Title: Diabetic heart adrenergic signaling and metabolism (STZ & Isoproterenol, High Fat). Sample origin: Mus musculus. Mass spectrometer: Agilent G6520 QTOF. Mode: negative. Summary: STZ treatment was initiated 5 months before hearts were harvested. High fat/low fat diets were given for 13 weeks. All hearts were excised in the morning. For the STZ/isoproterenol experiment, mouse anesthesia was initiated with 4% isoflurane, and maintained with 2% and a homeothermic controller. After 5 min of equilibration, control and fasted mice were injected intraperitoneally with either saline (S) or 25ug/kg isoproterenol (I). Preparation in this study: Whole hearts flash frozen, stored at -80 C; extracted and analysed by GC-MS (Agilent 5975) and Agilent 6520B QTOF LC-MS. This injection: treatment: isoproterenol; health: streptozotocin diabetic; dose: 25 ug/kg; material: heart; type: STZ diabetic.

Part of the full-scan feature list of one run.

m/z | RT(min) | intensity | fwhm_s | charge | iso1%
281.235 | 2.10 | 1.6e5 | 13 | 1 | 20
255.220 | 2.10 | 8.3e4 | 14 | - | -
336.311 | 2.10 | 1.7e4 | 11 | 1 | 29
405.139 | 2.10 | 1.1e4 | 14 | 1 | 37
651.538 | 2.10 | 8.2e3 | 6 | - | -
445.169 | 2.10 | 7.9e3 | 17 | - | -
619.562 | 2.10 | 6.3e3 | 13 | 1 | 49
650.548 | 2.12 | 1.5e4 | 9 | - | -
253.204 | 2.12 | 1.3e4 | 11 | - | -
223.017 | 2.12 | 1.1e4 | 9 | 1 | 21
239.048 | 2.12 | 8.1e3 | 10 | - | -
641.548 | 2.12 | 7.7e3 | 10 | - | -
165.032 | 2.12 | 7.2e3 | 10 | 1 | 17
297.033 | 2.12 | 7.0e3 | 10 | 1 | 30
646.588 | 2.12 | 5.9e3 | 10 | 1 | 37
642.549 | 2.12 | 5.2e3 | 8 | - | -
551.320 | 2.13 | 4.7e3 | 12 | - | -
790.511 | 2.15 | 3.3e5 | 9 | 1 | 48
849.477 | 2.15 | 4.7e3 | 9 | - | -
626.504 | 2.17 | 1.3e5 | 7 | - | -
628.500 | 2.17 | 5.8e4 | 7 | - | -
793.553 | 2.17 | 1.6e4 | 8 | 1 | 51
872.562 | 2.17 | 1.3e4 | 9 | 1 | 54
391.241 | 2.17 | 1.2e4 | 9 | 1 | 23
258.062 | 2.17 | 8.3e3 | 11 | - | -
795.563 | 2.17 | 6.7e3 | 10 | - | -
846.558 | 2.17 | 6.3e3 | 11 | - | -
600.491 | 2.17 | 6.1e3 | 6 | - | -
748.500 | 2.17 | 5.1e3 | 11 | 1 | 57
652.513 | 2.17 | 4.9e3 | 6 | - | -
602.489 | 2.17 | 4.8e3 | 5 | - | -
868.534 | 2.17 | 4.6e3 | 10 | 1 | 57
822.568 | 2.17 | 4.5e3 | 11 | 1 | 66
679.493 | 2.18 | 2.4e4 | 5 | - | -
680.525 | 2.18 | 1.5e4 | 8 | - | -
668.550 | 2.18 | 6.5e3 | 15 | - | -
393.252 | 2.18 | 5.8e3 | 10 | 1 | 23
630.475 | 2.20 | 1.7e4 | 8 | - | -
631.469 | 2.20 | 1.3e4 | 9 | 1 | 37
678.506 | 2.20 | 1.3e4 | 4 | - | -
707.503 | 2.20 | 4.6e3 | 13 | 1 | 45
670.563 | 2.21 | 1.8e4 | 15 | 1 | 48
705.488 | 2.21 | 1.4e4 | 13 | - | -
659.488 | 2.23 | 8.0e3 | 7 | - | -
731.506 | 2.25 | 5.9e3 | 13 | 1 | 58
653.467 | 2.26 | 1.5e5 | 10 | - | -
655.481 | 2.26 | 1.3e5 | 11 | - | -
654.489 | 2.26 | 6.4e4 | 6 | - | -
656.505 | 2.26 | 5.2e4 | 6 | - | -
657.497 | 2.26 | 3.8e4 | 13 | - | -
658.513 | 2.26 | 1.4e4 | 11 | - | -
677.516 | 2.28 | 2.1e4 | 9 | 1 | 60
119.029 | 2.28 | 1.6e4 | 33 | 1 | 10
729.497 | 2.28 | 6.1e3 | 12 | - | -
706.492 | 2.28 | 6.0e3 | 13 | - | -
703.481 | 2.30 | 2.4e4 | 14 | 1 | 50
684.571 | 2.31 | 3.3e4 | 15 | 1 | 46
683.555 | 2.31 | 2.4e4 | 15 | - | -
134.886 | 2.31 | 8.7e3 | 12 | - | -
116.921 | 2.31 | 5.2e3 | 14 | - | -
955.940 | 2.33 | 4.8e5 | 15 | 1 | 19
682.561 | 2.33 | 4.8e4 | 15 | - | -
681.498 | 2.33 | 3.5e4 | 9 | - | -
614.505 | 2.33 | 3.1e4 | 9 | 1 | 46
679.502 | 2.33 | 2.4e4 | 8 | 1 | 49
982.957 | 2.33 | 2.1e4 | 15 | 1 | 22
709.917 | 2.33 | 5.4e3 | 17 | - | -
441.115 | 2.35 | 2.8e4 | 10 | 1 | 30
640.520 | 2.35 | 1.1e4 | 8 | 1 | 62
642.532 | 2.35 | 1.1e4 | 10 | 1 | 49
264.148 | 2.36 | 1.7e4 | 5 | 1 | 21
211.068 | 2.36 | 5.6e3 | 8 | 1 | 20
93.028 | 2.36 | 4.7e3 | 9 | - | -
530.281 | 2.38 | 8.8e4 | 10 | 1 | 26
313.085 | 2.38 | 2.5e4 | 5 | - | -
605.286 | 2.38 | 2.1e4 | 3 | - | -
315.082 | 2.38 | 1.0e4 | 5 | 1 | 17
277.108 | 2.38 | 9.8e3 | 7 | 1 | 17
592.340 | 2.38 | 7.9e3 | 3 | 2 | 57
1169.600 | 2.38 | 4.7e3 | 5 | - | -
552.289 | 2.40 | 3.7e4 | 7 | 1 | 33
121.033 | 2.40 | 2.4e4 | 5 | - | -
528.287 | 2.40 | 9.0e3 | 7 | 1 | 29
327.218 | 2.40 | 5.9e3 | 7 | 1 | 26
1097.603 | 2.40 | 5.6e3 | 6 | 1 | 61
626.323 | 2.41 | 1.9e5 | 5 | 1 | 35
578.321 | 2.41 | 8.6e4 | 5 | 1 | 31
481.217 | 2.41 | 2.1e4 | 6 | 1 | 28
433.219 | 2.41 | 1.6e4 | 7 | 1 | 23
504.289 | 2.41 | 1.5e4 | 7 | 1 | 32
598.295 | 2.41 | 1.3e4 | 6 | - | -
538.328 | 2.41 | 6.8e3 | 5 | 1 | 36
457.216 | 2.41 | 6.1e3 | 6 | - | -
513.206 | 2.41 | 5.9e3 | 6 | - | -
1121.627 | 2.41 | 5.6e3 | 5 | 1 | 79
976.537 | 2.41 | 5.6e3 | 6 | 1 | 56
554.323 | 2.43 | 2.4e5 | 6 | 1 | 28
480.290 | 2.43 | 4.5e4 | 7 | 1 | 29
435.233 | 2.43 | 1.7e4 | 7 | 1 | 27
568.339 | 2.43 | 1.1e4 | 6 | 1 | 29
1077.659 | 2.43 | 6.0e3 | 6 | 1 | 61
459.231 | 2.43 | 5.8e3 | 9 | - | -
506.304 | 2.43 | 5.6e3 | 8 | - | -
540.317 | 2.43 | 5.4e3 | 5 | - | -
152.987 | 2.43 | 5.0e3 | 8 | - | -
582.355 | 2.45 | 2.0e5 | 7 | 1 | 30
556.305 | 2.45 | 8.8e4 | 7 | 1 | 28
409.219 | 2.45 | 4.5e4 | 8 | 1 | 22
437.249 | 2.45 | 4.4e4 | 8 | 1 | 22
508.320 | 2.45 | 3.7e4 | 8 | 1 | 28
494.305 | 2.45 | 1.2e4 | 8 | 1 | 28
463.264 | 2.45 | 1.0e4 | 8 | - | -
522.335 | 2.45 | 8.5e3 | 8 | 1 | 28
1053.628 | 2.45 | 7.2e3 | 7 | 1 | 49
464.270 | 2.45 | 6.1e3 | 7 | 1 | 25
904.535 | 2.45 | 5.4e3 | 6 | 1 | 52
584.338 | 2.46 | 7.3e4 | 8 | 1 | 29
560.309 | 2.46 | 2.3e4 | 11 | 1 | 28
932.566 | 2.46 | 1.0e4 | 6 | 1 | 48
960.596 | 2.46 | 5.1e3 | 7 | 1 | 57
111.013 | 2.53 | 1.9e4 | 14 | - | -
498.910 | 2.63 | 1.3e4 | 6 | 1 | 8
489.258 | 2.75 | 7.0e3 | 6 | 1 | 33
302.052 | 2.76 | 7.0e3 | 31 | 1 | 18
279.025 | 2.80 | 1.8e4 | 28 | 1 | 13
243.050 | 2.80 | 1.1e4 | 26 | 1 | 15
327.218 | 2.86 | 1.2e4 | 11 | 1 | 28
582.214 | 2.88 | 1.6e4 | 13 | 1 | 31
1049.527 | 2.88 | 6.2e3 | 8 | 1 | 60
524.258 | 2.89 | 3.4e5 | 11 | 1 | 30
473.263 | 2.89 | 8.8e3 | 8 | 1 | 34
421.209 | 2.93 | 7.8e5 | 8 | 1 | 24
500.258 | 2.93 | 5.4e4 | 11 | 1 | 29
460.264 | 2.94 | 6.8e3 | 12 | 1 | 37
134.039 | 2.96 | 1.4e4 | 49 | - | -
121.022 | 2.96 | 5.5e3 | 9 | - | -
462.280 | 2.98 | 1.9e4 | 12 | 1 | 26
368.960 | 2.99 | 3.4e4 | 8 | 1 | 7
476.259 | 2.99 | 2.8e4 | 13 | 1 | 28
405.138 | 2.99 | 6.7e3 | 73 | - | -
412.949 | 2.99 | 5.3e3 | 8 | - | -
478.274 | 3.01 | 3.2e4 | 13 | 1 | 27
436.265 | 3.01 | 2.3e4 | 13 | 1 | 27
293.165 | 3.04 | 2.0e4 | 7 | 1 | 19
480.290 | 3.06 | 7.6e4 | 16 | 1 | 26
452.259 | 3.06 | 3.9e4 | 13 | 1 | 23
464.294 | 3.06 | 1.6e4 | 17 | - | -
538.244 | 3.08 | 5.0e3 | 17 | 1 | 29
309.160 | 3.09 | 6.3e3 | 9 | 1 | 17
279.149 | 3.11 | 8.0e3 | 9 | - | -
353.189 | 3.11 | 5.4e3 | 10 | 1 | 23
207.058 | 3.11 | 5.2e3 | 89 | 1 | 18
465.286 | 3.14 | 6.8e4 | 9 | 1 | 32
865.471 | 3.14 | 1.7e4 | 11 | 1 | 56
287.147 | 3.14 | 6.1e3 | 39 | 1 | 20
349.189 | 3.14 | 4.7e3 | 8 | 1 | 23
265.135 | 3.18 | 5.1e4 | 8 | 1 | 15
339.184 | 3.18 | 4.1e4 | 10 | 1 | 22
239.055 | 3.23 | 5.3e3 | 8 | - | -
325.169 | 3.24 | 1.9e5 | 9 | 1 | 20
841.473 | 3.24 | 7.0e3 | 13 | 1 | 56
207.127 | 3.26 | 1.0e4 | 11 | 1 | 16
183.002 | 3.29 | 8.4e3 | 16 | 1 | 23
311.154 | 3.33 | 2.2e5 | 10 | 1 | 19
434.219 | 3.34 | 4.9e3 | 10 | 1 | 38
817.472 | 3.36 | 6.1e4 | 13 | 1 | 49
369.103 | 3.36 | 4.5e3 | 81 | - | -
767.469 | 3.38 | 8.1e3 | 10 | 1 | 52
390.251 | 3.39 | 4.3e4 | 11 | 1 | 24
297.139 | 3.43 | 7.5e4 | 10 | 1 | 19
602.421 | 3.43 | 8.9e3 | 14 | 1 | 37
388.233 | 3.44 | 1.9e4 | 12 | 1 | 23
407.278 | 3.44 | 8.3e3 | 11 | 1 | 33
223.089 | 3.48 | 4.8e3 | 12 | - | -
386.220 | 3.49 | 4.0e4 | 12 | 1 | 25
793.480 | 3.49 | 2.0e4 | 13 | 1 | 48
362.221 | 3.51 | 1.3e4 | 12 | - | -
215.022 | 3.52 | 1.0e5 | 78 | - | -
217.020 | 3.52 | 3.5e4 | 79 | - | -
604.437 | 3.52 | 1.0e4 | 14 | 1 | 34
574.428 | 3.52 | 9.0e3 | 14 | 1 | 38
209.074 | 3.59 | 1.6e4 | 11 | 1 | 13
157.027 | 3.59 | 7.7e3 | 29 | 1 | 11
355.249 | 3.61 | 2.4e4 | 12 | 1 | 27
769.474 | 3.62 | 7.8e4 | 18 | 1 | 47
357.264 | 3.64 | 2.0e4 | 13 | 1 | 27
363.194 | 3.69 | 2.2e4 | 14 | 1 | 26
359.279 | 3.71 | 5.2e3 | 14 | - | -
327.218 | 3.72 | 2.9e6 | 14 | 1 | 26
507.276 | 3.72 | 5.1e4 | 14 | 1 | 32
365.199 | 3.72 | 1.1e4 | 17 | 1 | 28
331.248 | 3.74 | 1.7e5 | 15 | 1 | 21
819.487 | 3.74 | 1.2e4 | 44 | 1 | 56
1156.756 | 3.74 | 8.1e3 | 13 | 1 | 77
329.234 | 3.76 | 1.1e6 | 15 | 1 | 24
509.290 | 3.76 | 1.6e4 | 15 | 1 | 29
333.261 | 3.76 | 1.1e4 | 15 | - | -
325.202 | 3.76 | 4.6e3 | 13 | - | -
888.544 | 3.77 | 4.2e4 | 27 | 1 | 59
864.503 | 3.81 | 4.5e4 | 42 | - | -
814.508 | 3.81 | 7.9e3 | 46 | 1 | 64
130.079 | 3.82 | 1.7e5 | 39 | 1 | 7
335.281 | 3.82 | 6.4e3 | 14 | 1 | 31
310.137 | 3.84 | 1.9e4 | 36 | - | -
303.220 | 3.86 | 1.2e6 | 15 | 1 | 23
305.234 | 3.86 | 2.5e5 | 14 | 1 | 20
865.506 | 3.86 | 2.5e4 | 42 | 1 | 84
483.277 | 3.86 | 2.0e4 | 15 | 1 | 30
315.218 | 3.86 | 1.3e4 | 14 | 1 | 26
307.250 | 3.87 | 9.6e4 | 15 | 1 | 21
618.453 | 3.87 | 5.1e3 | 33 | - | -
874.529 | 3.87 | 5.0e3 | 44 | 1 | 58
309.266 | 3.89 | 1.1e5 | 15 | 1 | 23
198.997 | 3.89 | 5.1e4 | 10 | 1 | 11
119.037 | 3.89 | 2.3e4 | 12 | 1 | 9
900.544 | 3.89 | 6.0e3 | 44 | 1 | 59
293.235 | 3.91 | 6.4e3 | 14 | - | -
301.204 | 3.92 | 3.1e5 | 15 | 1 | 21
295.250 | 3.92 | 1.9e4 | 17 | 1 | 29
817.481 | 3.92 | 5.5e3 | 22 | 1 | 60
481.263 | 3.94 | 6.6e3 | 16 | 1 | 31
339.193 | 3.96 | 4.9e3 | 15 | - | -
281.235 | 3.99 | 3.7e6 | 17 | 1 | 21
461.293 | 3.99 | 2.6e4 | 16 | 1 | 24
588.446 | 3.99 | 4.9e3 | 19 | 1 | 41
1110.771 | 4.01 | 2.2e4 | 16 | 1 | 54
795.492 | 4.01 | 6.4e3 | 28 | 1 | 52
463.307 | 4.02 | 5.3e3 | 16 | 1 | 33
283.251 | 4.04 | 8.9e5 | 18 | 1 | 20
279.221 | 4.06 | 1.0e7 | 17 | 1 | 22
179.046 | 4.06 | 6.3e4 | 29 | 1 | 8
1108.760 | 4.06 | 3.8e4 | 15 | 1 | 69
89.019 | 4.06 | 1.6e4 | 42 | - | -
337.296 | 4.06 | 1.2e4 | 18 | - | -
297.264 | 4.06 | 1.0e4 | 13 | - | -
161.037 | 4.06 | 6.4e3 | 36 | - | -
315.197 | 4.06 | 4.9e3 | 8 | - | -
459.279 | 4.07 | 7.7e4 | 14 | 1 | 26
766.512 | 4.07 | 3.0e4 | 21 | 1 | 51
375.207 | 4.07 | 7.2e3 | 16 | 1 | 30
581.433 | 4.07 | 6.5e3 | 12 | 1 | 43
361.220 | 4.07 | 5.3e3 | 19 | 1 | 28
793.518 | 4.09 | 5.3e3 | 29 | - | -
269.236 | 4.11 | 6.3e4 | 16 | 1 | 20
311.281 | 4.11 | 1.6e4 | 22 | 1 | 23
267.221 | 4.12 | 3.5e4 | 15 | 1 | 23
1084.760 | 4.12 | 1.1e4 | 12 | 1 | 74
457.263 | 4.12 | 6.1e3 | 12 | 1 | 35
202.992 | 4.12 | 5.2e3 | 11 | - | -
945.603 | 4.12 | 4.6e3 | 30 | - | -
277.205 | 4.14 | 8.6e5 | 13 | 1 | 20
773.498 | 4.14 | 4.7e3 | 25 | - | -
255.221 | 4.15 | 3.3e6 | 12 | 1 | 19
275.189 | 4.15 | 2.2e4 | 11 | 1 | 23
435.279 | 4.15 | 9.4e3 | 11 | 1 | 32
351.206 | 4.15 | 5.8e3 | 11 | 1 | 25
181.061 | 4.17 | 9.1e3 | 69 | - | -
253.206 | 4.19 | 3.0e5 | 10 | 1 | 17
265.205 | 4.19 | 9.2e3 | 11 | 1 | 24
1176.199 | 4.19 | 8.5e3 | 10 | 1 | 40
297.234 | 4.20 | 1.1e4 | 7 | - | -
172.982 | 4.22 | 3.8e4 | 8 | 1 | 9
59.010 | 4.22 | 8.6e3 | 49 | - | -
143.027 | 4.22 | 4.9e3 | 69 | - | -
251.190 | 4.24 | 1.6e5 | 11 | 1 | 18
241.206 | 4.24 | 8.2e4 | 11 | 1 | 16
321.030 | 4.24 | 2.0e4 | 9 | 1 | 18
113.017 | 4.24 | 1.8e4 | 71 | - | -
296.215 | 4.24 | 6.7e3 | 13 | - | -
295.215 | 4.25 | 2.7e4 | 11 | - | -
239.190 | 4.25 | 1.1e4 | 11 | 1 | 18
343.213 | 4.25 | 7.0e3 | 17 | 1 | 30
85.024 | 4.25 | 5.2e3 | 72 | - | -
249.174 | 4.29 | 3.1e4 | 14 | 1 | 17
216.025 | 4.29 | 7.8e3 | 78 | - | -
296.122 | 4.30 | 3.5e4 | 33 | 1 | 15
771.491 | 4.30 | 3.2e4 | 25 | 1 | 48
555.253 | 4.30 | 6.4e3 | 17 | - | -
119.029 | 4.32 | 1.6e4 | 248 | - | -
247.158 | 4.32 | 5.8e3 | 14 | 1 | 22
227.191 | 4.34 | 1.4e5 | 13 | 1 | 16
166.020 | 4.37 | 1.7e4 | 38 | 1 | 9
225.175 | 4.40 | 3.8e4 | 14 | 1 | 17
509.269 | 4.40 | 7.6e3 | 18 | - | -
319.213 | 4.40 | 6.4e3 | 18 | 1 | 23
365.327 | 4.42 | 8.8e3 | 25 | 1 | 31
188.976 | 4.44 | 6.0e4 | 8 | - | -
109.023 | 4.44 | 1.7e4 | 8 | 1 | 8
367.091 | 4.45 | 6.4e4 | 46 | 1 | 15
293.199 | 4.45 | 6.9e3 | 22 | - | -
116.065 | 4.47 | 5.0e5 | 40 | 1 | 6
310.113 | 4.47 | 3.6e4 | 19 | 1 | 15
366.094 | 4.47 | 1.4e4 | 49 | - | -
223.159 | 4.49 | 3.8e4 | 15 | 1 | 16
130.055 | 4.50 | 6.8e4 | 70 | 1 | 7
267.185 | 4.50 | 1.8e4 | 15 | 1 | 18
507.254 | 4.52 | 1.2e4 | 21 | 1 | 28
213.175 | 4.52 | 8.2e3 | 16 | 1 | 16
405.140 | 4.54 | 1.0e4 | 55 | - | -
793.483 | 4.54 | 5.1e3 | 26 | - | -
88.035 | 4.55 | 5.6e4 | 76 | - | -
339.312 | 4.57 | 8.0e3 | 27 | - | -
243.184 | 4.64 | 5.7e3 | 16 | 1 | 14
816.505 | 4.67 | 5.5e3 | 53 | - | -
199.160 | 4.70 | 2.1e4 | 15 | 1 | 15
295.215 | 4.70 | 1.8e4 | 21 | 1 | 22
241.170 | 4.70 | 1.7e4 | 18 | 1 | 18
297.230 | 4.72 | 8.4e3 | 21 | 1 | 21
153.011 | 4.78 | 7.7e3 | 10 | 1 | 13
135.023 | 4.80 | 5.8e4 | 27 | 1 | 7
197.144 | 4.80 | 9.5e3 | 17 | 1 | 15
239.154 | 4.83 | 3.9e4 | 17 | 1 | 17
203.072 | 4.83 | 1.3e4 | 21 | 1 | 17
164.063 | 4.85 | 3.2e4 | 26 | - | -
188.011 | 4.92 | 1.1e4 | 81 | - | -
267.147 | 4.97 | 5.1e3 | 20 | - | -
293.164 | 4.98 | 1.5e4 | 18 | 1 | 22
267.150 | 4.98 | 4.6e3 | 22 | - | -
125.010 | 5.00 | 1.3e4 | 38 | - | -
112.045 | 5.02 | 8.8e3 | 70 | - | -
472.159 | 5.07 | 5.9e3 | 58 | - | -
215.154 | 5.12 | 9.7e3 | 19 | 1 | 16
152.035 | 5.12 | 6.2e3 | 94 | - | -
299.074 | 5.12 | 5.4e3 | 71 | - | -
978.945 | 5.13 | 4.8e3 | 10 | - | -
283.100 | 5.15 | 3.5e4 | 68 | - | -
148.035 | 5.18 | 1.2e4 | 37 | - | -
183.129 | 5.22 | 5.2e3 | 21 | - | -
213.138 | 5.23 | 2.4e4 | 20 | 1 | 14
171.129 | 5.25 | 1.3e4 | 19 | 1 | 11
745.474 | 5.33 | 2.4e4 | 41 | 1 | 46
935.592 | 5.43 | 4.3e4 | 50 | 1 | 58
211.991 | 5.45 | 7.4e3 | 12 | 1 | 15
420.108 | 5.50 | 9.0e3 | 34 | - | -
267.061 | 5.53 | 2.4e5 | 40 | - | -
269.066 | 5.53 | 4.8e3 | 39 | - | -
135.023 | 5.56 | 3.5e4 | 43 | 1 | 9
303.036 | 5.56 | 1.2e4 | 40 | 1 | 15
1073.603 | 5.56 | 5.5e3 | 40 | 1 | 36
268.063 | 5.58 | 3.0e4 | 40 | - | -
291.154 | 5.60 | 1.6e4 | 34 | - | -
114.049 | 5.61 | 1.3e4 | 49 | - | -
1072.599 | 5.63 | 8.5e3 | 38 | - | -
157.114 | 5.66 | 3.6e4 | 22 | 1 | 10
428.161 | 5.76 | 1.3e4 | 34 | - | -
325.017 | 5.78 | 7.3e3 | 46 | - | -
59.010 | 5.78 | 5.5e3 | 77 | - | -
864.546 | 5.81 | 1.2e5 | 51 | 1 | 53
221.071 | 5.85 | 6.1e3 | 24 | - | -
836.514 | 5.86 | 7.6e3 | 47 | - | -
842.512 | 5.90 | 2.5e4 | 125 | - | -
890.560 | 5.90 | 6.5e3 | 49 | 1 | 56
866.535 | 5.91 | 5.2e4 | 50 | 1 | 44
841.513 | 5.93 | 2.6e4 | 103 | - | -
179.046 | 5.93 | 2.2e4 | 76 | - | -
187.124 | 5.93 | 1.1e4 | 24 | 1 | 14
804.523 | 5.93 | 5.0e3 | 48 | 1 | 53
843.514 | 5.95 | 1.1e4 | 133 | - | -
220.108 | 5.96 | 7.5e3 | 56 | - | -
840.510 | 5.98 | 5.1e4 | 103 | - | -
893.566 | 6.06 | 6.4e3 | 29 | - | -
146.073 | 6.13 | 2.5e4 | 63 | 1 | 8
196.064 | 6.16 | 7.0e3 | 61 | - | -
786.479 | 6.36 | 4.3e4 | 43 | 1 | 50
821.506 | 6.41 | 1.0e4 | 43 | 1 | 53
788.498 | 6.41 | 7.8e3 | 69 | 1 | 36
849.554 | 6.48 | 7.4e3 | 53 | - | -
848.551 | 6.53 | 1.3e4 | 52 | - | -
377.069 | 6.56 | 9.4e3 | 130 | - | -
824.510 | 6.58 | 8.9e3 | 50 | 1 | 57
869.555 | 6.58 | 4.8e3 | 56 | - | -
850.546 | 6.74 | 9.6e3 | 73 | - | -
826.520 | 6.87 | 5.7e3 | 89 | - | -
844.528 | 6.89 | 5.4e3 | 124 | - | -
851.548 | 6.89 | 4.7e3 | 73 | - | -
242.068 | 6.91 | 4.9e3 | 72 | - | -
816.529 | 6.99 | 2.3e4 | 83 | - | -
818.523 | 7.01 | 1.7e4 | 81 | 1 | 50
792.507 | 7.06 | 1.5e4 | 74 | 1 | 51
817.532 | 7.06 | 1.1e4 | 80 | - | -
145.078 | 7.09 | 5.4e3 | 21 | - | -
852.545 | 7.11 | 4.5e3 | 82 | - | -
794.505 | 7.12 | 6.3e3 | 71 | - | -
771.490 | 7.14 | 6.1e3 | 77 | 1 | 40
748.494 | 7.16 | 2.9e4 | 69 | 1 | 28
770.486 | 7.19 | 1.0e4 | 77 | - | -
747.492 | 7.21 | 6.3e4 | 67 | - | -
180.057 | 7.24 | 2.6e4 | 50 | - | -
619.266 | 7.26 | 3.6e4 | 27 | 1 | 31
599.296 | 7.35 | 9.0e3 | 21 | 1 | 31
159.093 | 7.37 | 9.8e3 | 17 | 1 | 13
149.978 | 7.45 | 1.2e4 | 16 | 1 | 6
182.003 | 7.47 | 8.3e4 | 15 | 1 | 6
883.504 | 7.67 | 7.8e3 | 53 | 1 | 54
774.516 | 7.69 | 2.5e4 | 189 | - | -
857.492 | 7.69 | 6.7e3 | 48 | 1 | 56
775.519 | 7.80 | 1.2e4 | 185 | - | -
536.485 | 7.85 | 7.1e3 | 41 | 1 | 43
776.524 | 7.87 | 4.9e3 | 168 | 1 | 34
175.033 | 7.92 | 9.1e3 | 262 | - | -
